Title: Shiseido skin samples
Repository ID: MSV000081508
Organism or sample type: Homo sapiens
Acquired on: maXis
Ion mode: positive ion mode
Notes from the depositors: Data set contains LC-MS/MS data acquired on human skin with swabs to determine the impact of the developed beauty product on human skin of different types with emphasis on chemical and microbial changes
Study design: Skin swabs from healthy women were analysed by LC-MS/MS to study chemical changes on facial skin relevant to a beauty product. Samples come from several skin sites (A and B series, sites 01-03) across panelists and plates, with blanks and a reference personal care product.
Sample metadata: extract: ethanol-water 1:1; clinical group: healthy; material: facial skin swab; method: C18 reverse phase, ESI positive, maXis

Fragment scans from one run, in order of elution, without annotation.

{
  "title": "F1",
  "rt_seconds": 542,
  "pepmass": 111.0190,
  "ms2": [[110.0699, 74], [111.0504, 55], [111.0721, 100], [111.1233, 6]]
}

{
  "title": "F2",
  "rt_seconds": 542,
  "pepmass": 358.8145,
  "ms2": [[174.0602, 53], [188.9049, 47], [189.0993, 51], [190.9011, 100], [192.0483, 71], [193.0563, 54], [305.8319, 11], [314.1938, 57], [337.9548, 36], [357.2025, 39]]
}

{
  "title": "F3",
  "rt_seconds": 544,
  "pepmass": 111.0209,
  "ms2": [[98.9589, 100]]
}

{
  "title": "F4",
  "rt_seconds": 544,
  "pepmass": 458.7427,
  "ms2": [[123.1193, 68], [272.8896, 73], [321.2449, 100], [324.3060, 14], [419.7335, 71], [438.4177, 81]]
}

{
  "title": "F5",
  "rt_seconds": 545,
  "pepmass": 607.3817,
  "ms2": [[233.1462, 8], [262.1544, 5], [349.0051, 7], [364.8452, 4], [505.4518, 7], [527.3577, 8], [527.4260, 100], [527.5446, 6], [528.4305, 31], [529.4282, 12], [553.5114, 7], [583.5153, 5], [605.0288, 5], [605.5409, 5]]
}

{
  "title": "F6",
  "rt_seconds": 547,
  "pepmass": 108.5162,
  "ms2": [[108.0812, 100]]
}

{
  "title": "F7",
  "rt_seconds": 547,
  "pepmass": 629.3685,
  "ms2": [[101.0618, 14], [101.1054, 13], [117.0984, 11], [190.9088, 10], [274.1913, 12], [369.2545, 11], [385.9526, 11], [451.3825, 14], [452.3823, 21], [509.4174, 32], [510.4312, 27], [552.4758, 11], [627.4528, 14], [629.3645, 100]]
}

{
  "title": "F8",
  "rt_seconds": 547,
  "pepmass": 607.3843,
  "ms2": [[117.0935, 9], [161.1166, 8], [190.9072, 8], [233.0135, 8], [261.1253, 8], [365.3705, 7], [415.0309, 10], [435.1602, 8], [443.2854, 9], [445.3111, 10], [527.4236, 100], [528.4329, 37], [537.9669, 8], [604.5967, 12]]
}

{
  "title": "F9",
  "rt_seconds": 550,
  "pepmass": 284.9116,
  "ms2": [[130.9573, 56], [172.0907, 47], [192.8739, 54], [225.2065, 47], [230.9007, 65], [235.8945, 65], [251.9149, 53], [259.1105, 16], [263.9077, 83], [267.2582, 58], [279.9107, 100], [282.7479, 61], [283.0749, 46], [283.2574, 44]]
}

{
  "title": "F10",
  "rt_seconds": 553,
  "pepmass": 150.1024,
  "ms2": [[149.0204, 77], [149.0783, 100], [149.1068, 12], [150.0673, 82], [150.0888, 76]]
}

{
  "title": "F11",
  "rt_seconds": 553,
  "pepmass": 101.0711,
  "ms2": [[101.0714, 100], [101.1050, 12]]
}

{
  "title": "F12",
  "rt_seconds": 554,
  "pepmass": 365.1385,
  "ms2": [[182.8923, 22], [195.0608, 18], [253.1380, 18], [339.1646, 13], [347.1377, 22], [347.3178, 16], [363.2573, 19], [365.1351, 100]]
}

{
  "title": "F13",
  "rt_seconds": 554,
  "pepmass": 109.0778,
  "ms2": [[108.0556, 14], [108.5126, 7], [109.0759, 100], [109.5118, 7]]
}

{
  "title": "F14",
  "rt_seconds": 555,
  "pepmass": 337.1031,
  "ms2": [[119.9542, 16], [149.0799, 13], [188.9069, 18], [321.1453, 13], [335.3165, 11], [337.1070, 100]]
}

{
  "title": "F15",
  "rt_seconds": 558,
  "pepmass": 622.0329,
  "ms2": [[109.1069, 15], [188.0257, 13], [197.1108, 11], [225.2587, 12], [233.1438, 10], [289.9412, 11], [308.8372, 17], [314.9392, 11], [454.9224, 11], [455.9767, 12], [515.1826, 10], [602.0819, 11], [604.9877, 11], [622.0250, 100]]
}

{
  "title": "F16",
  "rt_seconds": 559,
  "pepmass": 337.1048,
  "ms2": [[110.0997, 17], [118.9668, 6], [125.1422, 12], [152.1595, 3], [279.9099, 13], [293.2010, 14], [295.2049, 10], [311.1815, 11], [335.2027, 14], [337.1080, 100]]
}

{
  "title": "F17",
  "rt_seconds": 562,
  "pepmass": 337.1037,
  "ms2": [[151.0969, 8], [190.8950, 8], [214.1080, 11], [290.9404, 7], [294.1738, 7], [310.1691, 8], [319.2794, 8], [321.1809, 3], [321.3073, 4], [335.1828, 9], [335.3379, 9], [337.1061, 100]]
}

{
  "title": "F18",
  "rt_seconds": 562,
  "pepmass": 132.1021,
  "ms2": [[86.0946, 44], [132.1012, 100]]
}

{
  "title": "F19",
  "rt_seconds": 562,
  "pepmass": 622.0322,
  "ms2": [[105.0695, 25], [117.0902, 19], [133.0885, 17], [234.1772, 17], [248.8986, 15], [256.9572, 18], [357.2726, 17], [430.2770, 22], [468.6581, 19], [478.0122, 21], [540.0123, 35], [619.1237, 23], [619.9885, 15], [622.0370, 100]]
}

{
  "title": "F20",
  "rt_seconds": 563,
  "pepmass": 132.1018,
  "ms2": [[86.0969, 28], [114.9818, 14], [132.1000, 100]]
}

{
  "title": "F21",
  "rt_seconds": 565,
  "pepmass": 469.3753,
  "ms2": [[139.9983, 9], [221.0739, 15], [268.0702, 8], [303.1902, 5], [330.0692, 15], [337.0131, 8], [345.1567, 8], [424.2343, 3], [428.2423, 13], [448.9367, 7], [465.3077, 17], [467.3672, 15], [469.3790, 100]]
}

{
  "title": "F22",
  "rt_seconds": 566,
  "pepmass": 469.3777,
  "ms2": [[163.0911, 11], [242.8428, 9], [287.1680, 10], [298.8641, 6], [355.9785, 15], [420.7967, 23], [443.1161, 18], [450.9792, 8], [467.3650, 11], [469.3765, 100]]
}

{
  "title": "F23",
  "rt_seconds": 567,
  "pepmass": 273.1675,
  "ms2": [[111.1210, 20], [207.0176, 14], [217.8122, 5], [226.1243, 14], [273.1687, 100]]
}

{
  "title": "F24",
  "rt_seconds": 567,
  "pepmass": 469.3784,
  "ms2": [[107.9655, 12], [158.9603, 16], [162.0695, 9], [198.0572, 9], [243.1488, 6], [287.1736, 16], [305.2206, 11], [352.8008, 6], [386.8367, 10], [434.9767, 8], [441.7991, 9], [467.3438, 7], [467.3813, 9], [469.3784, 100]]
}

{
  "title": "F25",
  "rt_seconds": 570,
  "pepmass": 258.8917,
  "ms2": [[90.9780, 100], [91.0755, 12], [178.1215, 36], [184.8795, 37], [187.0948, 37], [197.1203, 25], [213.9659, 37], [214.9391, 23], [257.1387, 56]]
}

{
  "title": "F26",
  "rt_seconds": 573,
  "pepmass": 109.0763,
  "ms2": [[108.0785, 14], [109.0756, 100], [109.5123, 6]]
}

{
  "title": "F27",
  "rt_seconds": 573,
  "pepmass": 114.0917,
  "ms2": [[110.5122, 28], [114.0914, 100]]
}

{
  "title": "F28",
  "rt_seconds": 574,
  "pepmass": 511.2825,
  "ms2": [[105.0715, 11], [142.9392, 100], [175.9543, 12], [190.9062, 6], [199.0219, 9], [281.0010, 9], [310.8929, 12], [349.2443, 5], [353.1116, 6], [444.1480, 11], [470.3807, 8], [509.3749, 9]]
}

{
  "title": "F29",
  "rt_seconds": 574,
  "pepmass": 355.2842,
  "ms2": [[103.0843, 95], [186.9982, 99], [218.9193, 50], [350.9409, 43], [353.0569, 100], [353.1266, 37]]
}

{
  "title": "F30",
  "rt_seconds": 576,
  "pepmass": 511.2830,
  "ms2": [[142.9385, 100], [221.2209, 10], [222.9977, 16], [274.9502, 12], [311.2532, 10], [314.7723, 12], [319.0913, 10], [346.9258, 7], [367.2097, 9], [443.9807, 8], [452.2263, 8], [469.3755, 29], [470.3542, 7], [494.9913, 16]]
}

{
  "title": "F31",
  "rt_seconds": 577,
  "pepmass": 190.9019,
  "ms2": [[132.9845, 39], [134.0575, 71], [146.9088, 61], [173.0921, 24], [190.8989, 100]]
}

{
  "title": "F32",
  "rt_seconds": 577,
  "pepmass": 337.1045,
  "ms2": [[90.9781, 8], [190.9054, 9], [208.9214, 9], [270.8564, 8], [294.0860, 8], [335.2188, 10], [335.2496, 11], [337.1067, 100]]
}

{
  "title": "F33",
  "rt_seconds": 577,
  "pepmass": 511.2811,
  "ms2": [[142.9384, 100], [142.9727, 9], [160.9427, 17], [280.8760, 6], [298.2751, 6], [300.3130, 6], [339.2985, 10], [361.1720, 9], [415.8122, 8], [427.8054, 6], [465.7854, 13], [469.4172, 7], [490.7876, 7], [495.3913, 8]]
}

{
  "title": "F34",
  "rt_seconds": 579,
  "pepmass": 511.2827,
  "ms2": [[125.1351, 8], [133.1000, 6], [142.9366, 100], [160.9488, 14], [301.8124, 5], [469.3716, 6], [509.4909, 5], [511.2859, 38]]
}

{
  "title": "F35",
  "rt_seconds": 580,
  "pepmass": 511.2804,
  "ms2": [[142.9390, 100], [160.9492, 27], [216.9139, 5], [243.2706, 7], [258.9478, 5], [271.2873, 5], [315.1316, 5], [315.1696, 4], [357.7779, 5], [378.3405, 4], [422.2128, 4], [470.3757, 9], [509.5105, 7], [511.2841, 34]]
}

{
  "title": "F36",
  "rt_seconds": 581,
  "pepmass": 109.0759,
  "ms2": [[108.5240, 21], [109.0752, 100], [109.3596, 16]]
}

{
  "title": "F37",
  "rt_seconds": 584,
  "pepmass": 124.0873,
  "ms2": [[123.0905, 11], [124.0389, 4], [124.0870, 100], [124.1177, 2], [124.1465, 1]]
}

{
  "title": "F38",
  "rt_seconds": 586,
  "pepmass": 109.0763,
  "ms2": [[109.0770, 100]]
}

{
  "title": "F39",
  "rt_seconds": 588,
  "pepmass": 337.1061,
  "ms2": [[190.9061, 25], [211.0940, 24], [270.9852, 17], [290.8781, 13], [335.1939, 31], [337.1021, 100]]
}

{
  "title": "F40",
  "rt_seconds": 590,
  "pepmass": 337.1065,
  "ms2": [[317.2105, 3], [319.2043, 8], [337.1045, 100]]
}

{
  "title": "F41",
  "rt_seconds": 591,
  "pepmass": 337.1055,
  "ms2": [[163.9057, 8], [226.9435, 1], [281.1720, 7], [291.2216, 8], [301.7972, 2], [319.2848, 6], [320.3232, 6], [320.8081, 1], [335.1087, 3], [335.1772, 8], [335.2116, 13], [335.2470, 6], [337.1046, 100]]
}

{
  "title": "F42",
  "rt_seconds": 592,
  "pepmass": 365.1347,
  "ms2": [[117.0261, 17], [158.9611, 19], [196.8655, 16], [226.9536, 17], [288.1634, 18], [363.2494, 11], [365.1364, 100]]
}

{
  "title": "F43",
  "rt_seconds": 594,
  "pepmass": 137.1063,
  "ms2": [[136.0865, 25], [137.0857, 14], [137.1072, 100]]
}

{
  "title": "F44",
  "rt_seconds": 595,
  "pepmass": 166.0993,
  "ms2": [[109.0750, 4], [124.0906, 17], [125.0804, 18], [166.1015, 100]]
}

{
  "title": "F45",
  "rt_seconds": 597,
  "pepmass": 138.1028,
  "ms2": [[92.0673, 5], [138.1009, 100]]
}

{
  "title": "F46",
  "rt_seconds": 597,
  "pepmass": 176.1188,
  "ms2": [[89.0578, 5], [90.9768, 28], [106.0401, 11], [133.0766, 13], [135.0725, 14], [135.9329, 10], [136.0883, 14], [154.0942, 5], [159.0625, 2], [159.0994, 11], [160.0693, 15], [160.0996, 13], [168.0875, 12], [176.1161, 100]]
}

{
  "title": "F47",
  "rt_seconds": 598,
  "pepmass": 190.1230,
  "ms2": [[108.0520, 67], [144.9863, 100], [147.9561, 84], [150.0869, 83], [163.0875, 57], [167.9641, 92], [173.1052, 56]]
}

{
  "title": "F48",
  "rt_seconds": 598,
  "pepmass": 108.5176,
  "ms2": [[87.0033, 18], [89.0005, 18], [89.9614, 46], [90.9488, 12], [96.0066, 16], [97.0125, 20], [97.9341, 14], [98.0139, 100], [100.0202, 14], [101.0044, 4], [106.0181, 20]]
}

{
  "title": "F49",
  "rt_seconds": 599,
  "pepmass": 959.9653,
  "ms2": [[152.1041, 4], [261.1260, 3], [390.9933, 3], [629.1572, 3], [652.5993, 3], [670.6861, 2], [695.6050, 3], [810.0213, 2], [848.5899, 5], [856.0639, 4], [943.5482, 4], [949.6620, 2], [956.5747, 4], [959.9639, 100]]
}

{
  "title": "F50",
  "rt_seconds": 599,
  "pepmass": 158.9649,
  "ms2": [[90.9466, 40], [92.9469, 26], [96.9744, 50], [100.9308, 26], [113.9626, 50], [125.9619, 21], [131.9738, 100], [133.9747, 41], [135.9709, 39], [136.9693, 32], [140.9616, 22], [141.9555, 50], [151.9702, 23], [154.9959, 20]]
}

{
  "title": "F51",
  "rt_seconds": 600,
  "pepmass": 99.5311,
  "ms2": [[74.9395, 4], [79.0187, 28], [83.0214, 4], [87.0044, 15], [88.0050, 14], [88.0237, 100], [89.0008, 3], [94.0035, 5], [96.0107, 8], [97.0096, 20], [97.0287, 34]]
}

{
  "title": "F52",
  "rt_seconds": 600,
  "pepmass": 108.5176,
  "ms2": [[86.0069, 43], [87.0038, 87], [89.9616, 53], [90.9489, 53], [96.0090, 8], [97.0293, 43], [98.0160, 100], [99.0126, 38], [99.0621, 16], [101.0085, 51], [106.0338, 42]]
}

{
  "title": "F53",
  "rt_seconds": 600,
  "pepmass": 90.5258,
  "ms2": [[77.8962, 4], [79.0173, 41], [88.0228, 100]]
}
